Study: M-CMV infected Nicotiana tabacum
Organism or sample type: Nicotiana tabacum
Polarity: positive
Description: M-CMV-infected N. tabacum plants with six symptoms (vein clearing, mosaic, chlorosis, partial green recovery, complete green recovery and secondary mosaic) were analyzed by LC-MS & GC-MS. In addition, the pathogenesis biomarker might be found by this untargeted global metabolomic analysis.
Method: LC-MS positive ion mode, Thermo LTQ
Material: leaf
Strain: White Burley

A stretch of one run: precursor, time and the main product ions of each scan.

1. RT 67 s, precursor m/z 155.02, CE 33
136.94 = 100%, 137.93 = 85%, 108.02 = 32%, 108.95 = 26%, 136.26 = 12%, 106.98 = 8%

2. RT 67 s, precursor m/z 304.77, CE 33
152.96 = 100%, 135.97 = 6%

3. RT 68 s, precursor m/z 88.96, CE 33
88.87 = 100%, 60.85 = 17%, 70.97 = 1%

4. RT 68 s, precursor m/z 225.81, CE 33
153.15 = 100%, 207.13 = 58%, 208.15 = 38%, 209.22 = 34%, 197.12 = 21%, 179.07 = 13%, 189.13 = 11%, 104.89 = 10%, 193.93 = 9%, 152.17 = 8%, 106.71 = 8%, 155.16 = 7%, 141.90 = 7%, 182.25 = 6%, 198.04 = 6%, 147.05 = 6%, 183.25 = 5%, 190.38 = 5%, 192.83 = 5%, 165.16 = 5%, 166.07 = 5%, 162.90 = 4%

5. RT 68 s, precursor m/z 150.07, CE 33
132.87 = 100%, 103.92 = 32%, 132.10 = 21%, 123.05 = 5%, 149.94 = 4%

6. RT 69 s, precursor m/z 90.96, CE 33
90.90 = 100%, 62.03 = 6%, 72.93 = 5%, 60.93 = 4%, 62.99 = 2%, 74.01 = 1%

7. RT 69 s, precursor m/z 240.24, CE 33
197.06 = 100%, 198.01 = 15%, 211.16 = 14%

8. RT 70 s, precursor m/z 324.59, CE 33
163.17 = 100%, 305.46 = 86%, 307.23 = 81%, 306.19 = 70%, 277.91 = 23%, 280.14 = 23%, 262.93 = 23%, 192.09 = 23%, 164.17 = 21%, 216.06 = 19%, 295.88 = 18%, 99.99 = 17%, 296.90 = 16%, 252.79 = 15%, 217.10 = 13%, 324.89 = 12%, 96.92 = 10%, 291.99 = 10%, 162.13 = 10%, 259.32 = 10%, 288.90 = 9%, 240.25 = 9%

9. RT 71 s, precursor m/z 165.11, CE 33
132.94 = 100%, 106.81 = 44%, 105.91 = 18%, 131.93 = 14%, 130.89 = 11%, 121.03 = 10%, 83.97 = 6%, 84.88 = 6%

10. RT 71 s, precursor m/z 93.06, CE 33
92.94 = 100%, 74.96 = 13%, 56.88 = 2%, 64.95 = 2%

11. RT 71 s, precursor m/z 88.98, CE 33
89.01 = 100%, 60.87 = 18%

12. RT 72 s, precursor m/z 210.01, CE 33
192.83 = 100%, 175.07 = 6%

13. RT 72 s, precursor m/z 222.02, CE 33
186.86 = 100%, 204.92 = 16%, 169.09 = 9%, 112.88 = 8%, 204.11 = 8%, 203.47 = 5%

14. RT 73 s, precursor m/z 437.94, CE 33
394.03 = 100%

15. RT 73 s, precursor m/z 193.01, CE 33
174.76 = 100%, 146.84 = 7%

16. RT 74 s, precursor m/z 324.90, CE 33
163.14 = 100%, 291.95 = 49%, 306.19 = 25%, 292.99 = 15%, 307.38 = 14%, 210.02 = 7%, 305.34 = 5%, 288.32 = 4%, 280.21 = 4%

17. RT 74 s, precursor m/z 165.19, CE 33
132.93 = 100%, 106.96 = 40%, 105.93 = 19%, 131.94 = 16%, 130.97 = 11%, 120.95 = 9%, 84.89 = 5%, 134.09 = 5%, 83.91 = 4%

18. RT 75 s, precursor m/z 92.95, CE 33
93.04 = 100%, 74.79 = 9%, 73.96 = 3%

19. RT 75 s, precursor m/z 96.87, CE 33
96.90 = 100%, 69.00 = 1%

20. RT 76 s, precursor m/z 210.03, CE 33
192.90 = 100%, 175.01 = 6%

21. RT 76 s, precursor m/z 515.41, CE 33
469.35 = 100%, 470.39 = 25%, 458.24 = 13%, 341.26 = 10%, 432.30 = 9%, 497.33 = 8%

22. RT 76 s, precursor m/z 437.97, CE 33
394.01 = 100%

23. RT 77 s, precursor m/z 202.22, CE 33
101.91 = 100%, 146.07 = 10%, 61.92 = 7%

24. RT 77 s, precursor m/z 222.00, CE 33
186.85 = 100%, 204.96 = 17%, 204.17 = 14%, 168.95 = 11%, 112.96 = 8%, 203.07 = 4%

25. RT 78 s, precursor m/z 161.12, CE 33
160.95 = 100%, 144.14 = 5%, 118.04 = 3%, 143.03 = 2%, 142.09 = 2%, 159.14 = 1%, 146.02 = 1%, 119.09 = 1%, 106.92 = 1%, 129.93 = 1%, 128.91 = 1%, 86.89 = 1%, 132.98 = 1%, 117.03 = 1%, 131.90 = 1%

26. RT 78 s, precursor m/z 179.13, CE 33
131.97 = 100%, 147.97 = 21%, 133.04 = 10%, 130.00 = 7%, 161.07 = 7%, 162.09 = 5%, 119.91 = 4%

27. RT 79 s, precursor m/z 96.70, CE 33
96.99 = 100%, 95.93 = 36%

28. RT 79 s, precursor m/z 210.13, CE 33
192.94 = 100%, 174.92 = 6%

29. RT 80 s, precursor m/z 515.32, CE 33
458.34 = 100%, 432.28 = 47%, 341.30 = 41%, 472.33 = 32%, 459.38 = 23%, 497.29 = 16%, 433.38 = 10%, 284.26 = 10%, 295.19 = 9%, 473.30 = 9%, 342.39 = 7%, 469.37 = 7%, 484.42 = 6%, 297.26 = 5%, 498.39 = 5%, 258.22 = 4%

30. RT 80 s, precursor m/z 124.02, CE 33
106.83 = 100%, 124.00 = 33%
